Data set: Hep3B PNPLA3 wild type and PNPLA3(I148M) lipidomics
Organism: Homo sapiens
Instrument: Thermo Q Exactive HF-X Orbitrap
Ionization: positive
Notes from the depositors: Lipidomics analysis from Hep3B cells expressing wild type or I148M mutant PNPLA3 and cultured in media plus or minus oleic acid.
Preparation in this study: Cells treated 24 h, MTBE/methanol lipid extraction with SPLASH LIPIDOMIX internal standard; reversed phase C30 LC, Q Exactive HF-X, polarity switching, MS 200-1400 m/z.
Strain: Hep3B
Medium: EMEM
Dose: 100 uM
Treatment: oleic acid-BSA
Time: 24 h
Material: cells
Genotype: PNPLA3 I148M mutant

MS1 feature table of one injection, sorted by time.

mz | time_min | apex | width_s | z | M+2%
259.2421 | 22.77 | 7.6e5 | 5 | - | -
215.1797 | 22.77 | 7.0e5 | 5 | - | -
233.2264 | 22.77 | 5.3e5 | 5 | - | -
751.7116 | 22.79 | 2.2e6 | 8 | 1 | -
750.7124 | 22.80 | 2.5e6 | 5 | - | -
1457.3759 | 22.80 | 2.4e6 | 5 | 1 | 76
776.7281 | 22.80 | 2.2e6 | 5 | 1 | 19
1483.3917 | 22.80 | 1.1e6 | 5 | 1 | 67
1021.9135 | 22.87 | 1.9e6 | 6 | 1 | 27
802.7434 | 22.87 | 1.5e6 | 6 | 1 | 17
1072.9839 | 22.87 | 1.1e6 | 6 | 1 | 31
1037.8879 | 22.87 | 7.2e5 | 6 | 1 | -
1040.9585 | 22.87 | 5.8e5 | 6 | 1 | -
1011.8676 | 22.88 | 6.7e5 | 8 | 1 | -
717.6731 | 22.88 | 5.3e5 | 8 | - | -
995.8986 | 22.90 | 2.5e6 | 8 | 1 | 26
1046.9692 | 22.90 | 1.4e6 | 7 | 1 | 28
1379.3294 | 22.94 | 3.3e6 | 5 | 1 | 57
934.9162 | 22.94 | 8.0e5 | 6 | 1 | -
1020.9528 | 22.96 | 8.3e5 | 6 | 1 | 34
698.6814 | 22.96 | 8.2e5 | 5 | 1 | -
1384.2839 | 22.96 | 5.6e5 | 5 | 1 | -
969.8833 | 22.97 | 1.9e6 | 7 | 1 | 21
948.8740 | 22.99 | 1.7e6 | 6 | 1 | 27
649.5923 | 22.99 | 1.0e6 | 6 | 1 | -
1030.9754 | 23.04 | 1.0e6 | 10 | 1 | -
738.7125 | 23.04 | 7.6e5 | 6 | - | -
1459.3918 | 23.04 | 5.4e5 | 5 | 1 | 58
1071.0056 | 23.10 | 2.0e6 | 6 | 1 | 35
1004.9586 | 23.13 | 1.9e6 | 8 | 1 | 26
974.9481 | 23.15 | 7.1e5 | 9 | 1 | 29
760.6894 | 23.16 | 7.9e5 | 27 | - | -
1331.2506 | 23.17 | 2.3e6 | 6 | 1 | 53
1241.0214 | 23.17 | 1.1e6 | 6 | 1 | 49
948.9312 | 23.21 | 1.2e6 | 8 | 1 | 22
778.7452 | 23.21 | 7.0e5 | 6 | - | -
978.9423 | 23.24 | 1.3e6 | 6 | 1 | 26
922.9157 | 23.29 | 9.2e5 | 6 | 1 | 24
1044.9900 | 23.30 | 2.5e6 | 10 | 1 | 27
1027.9119 | 23.32 | 9.4e5 | 173 | - | -
726.6913 | 23.32 | 7.3e5 | 45 | - | -
986.8839 | 23.32 | 5.4e5 | 158 | - | -
257.2264 | 23.33 | 7.3e5 | 6 | - | -
1492.3713 | 23.35 | 2.9e6 | 7 | 1 | 65
1104.0456 | 23.35 | 1.6e6 | 5 | 1 | 39
808.7540 | 23.35 | 1.5e6 | 7 | 1 | 20
1470.3961 | 23.35 | 1.1e6 | 5 | 1 | 69
243.2111 | 23.35 | 7.5e5 | 5 | - | -
287.2731 | 23.35 | 5.6e5 | 6 | - | -
259.2419 | 23.35 | 5.5e5 | 5 | - | -
779.7398 | 23.36 | 1.6e6 | 8 | 1 | -
757.6842 | 23.36 | 1.2e6 | 7 | 1 | -
773.6563 | 23.36 | 5.2e5 | 7 | 1 | -
1514.4381 | 23.38 | 9.5e5 | 8 | 1 | -
1281.0526 | 23.39 | 5.2e6 | 5 | 1 | 40
1018.9737 | 23.39 | 4.7e6 | 7 | 1 | 25
1513.4382 | 23.39 | 6.0e5 | 6 | - | -
546.2853 | 23.41 | 7.7e5 | 157 | - | -
778.7447 | 23.41 | 5.9e5 | 6 | - | -
992.9580 | 23.50 | 4.1e6 | 6 | 1 | 26
369.3517 | 23.59 | 5.1e6 | 7 | 1 | 3
1435.3918 | 23.59 | 1.3e6 | 5 | 1 | 61
1399.3135 | 23.71 | 7.7e5 | 6 | 1 | 66
1073.0207 | 23.80 | 5.8e5 | 7 | 1 | 29
780.7592 | 24.00 | 2.3e6 | 7 | 1 | 19
369.3516 | 24.01 | 7.2e6 | 7 | 1 | 5
1543.4855 | 24.01 | 3.0e6 | 5 | 1 | 70
760.6760 | 24.07 | 7.5e5 | 7 | - | -
663.6399 | 24.18 | 7.0e5 | 148 | - | -
271.1516 | 24.20 | 1.7e6 | 160 | 1 | -
234.0973 | 24.21 | 1.1e6 | 166 | - | -
717.6123 | 24.28 | 9.4e5 | 161 | - | -
369.3515 | 24.33 | 6.5e6 | 6 | 1 | 4
1491.4534 | 24.33 | 2.4e6 | 6 | 1 | 67
754.7435 | 24.33 | 7.0e5 | 6 | - | -
755.7471 | 24.33 | 5.5e5 | 5 | - | -
760.6894 | 24.53 | 8.6e5 | 96 | - | -
761.6971 | 24.85 | 5.4e5 | 97 | - | -
504.0410 | 24.97 | 7.4e5 | 7 | 1 | -
760.6756 | 24.99 | 7.4e5 | 6 | - | -
204.0980 | 24.99 | 6.2e5 | 199 | - | -
736.5070 | 24.99 | 5.1e5 | 134 | - | -
1028.9161 | 25.00 | 6.6e5 | 150 | - | -
213.0871 | 25.02 | 1.4e6 | 5 | - | -
217.1047 | 25.02 | 1.2e6 | 183 | - | -
707.6058 | 25.02 | 1.2e6 | 197 | - | -
441.2977 | 25.02 | 6.1e5 | 154 | - | -
226.9516 | 25.03 | 5.4e6 | 5 | 1 | -
294.9391 | 25.03 | 1.4e6 | 5 | - | -
362.9264 | 25.03 | 1.3e6 | 4 | - | -
430.9140 | 25.03 | 1.1e6 | 5 | - | -
498.9015 | 25.03 | 6.8e5 | 4 | - | -
215.1254 | 25.03 | 5.6e5 | 109 | - | -
288.9222 | 25.05 | 1.3e6 | 7 | - | -
272.9445 | 25.05 | 9.4e5 | 5 | 1 | 13
242.9257 | 25.05 | 8.2e5 | 5 | - | -
220.9348 | 25.05 | 7.2e5 | 7 | - | -
356.9096 | 25.05 | 6.6e5 | 5 | - | -
340.9320 | 25.05 | 5.4e5 | 5 | 1 | 14
249.1549 | 25.06 | 9.6e5 | 6 | 1 | -
230.1240 | 25.08 | 1.7e6 | 7 | 1 | 14
211.0929 | 25.08 | 6.1e5 | 10 | 1 | -
265.1324 | 25.08 | 5.5e5 | 13 | - | -
760.5853 | 25.13 | 1.5e6 | 7 | 1 | 11
786.6010 | 25.13 | 1.3e6 | 8 | 1 | 26
205.0749 | 25.14 | 6.1e5 | 13 | 1 | -
246.1014 | 25.16 | 3.0e6 | 12 | 1 | -
227.0704 | 25.17 | 4.2e6 | 15 | 1 | 1
285.2173 | 25.17 | 5.4e5 | 9 | 1 | -
316.0018 | 25.19 | 7.2e5 | 13 | 1 | 3
208.0395 | 25.28 | 1.8e6 | 25 | - | -
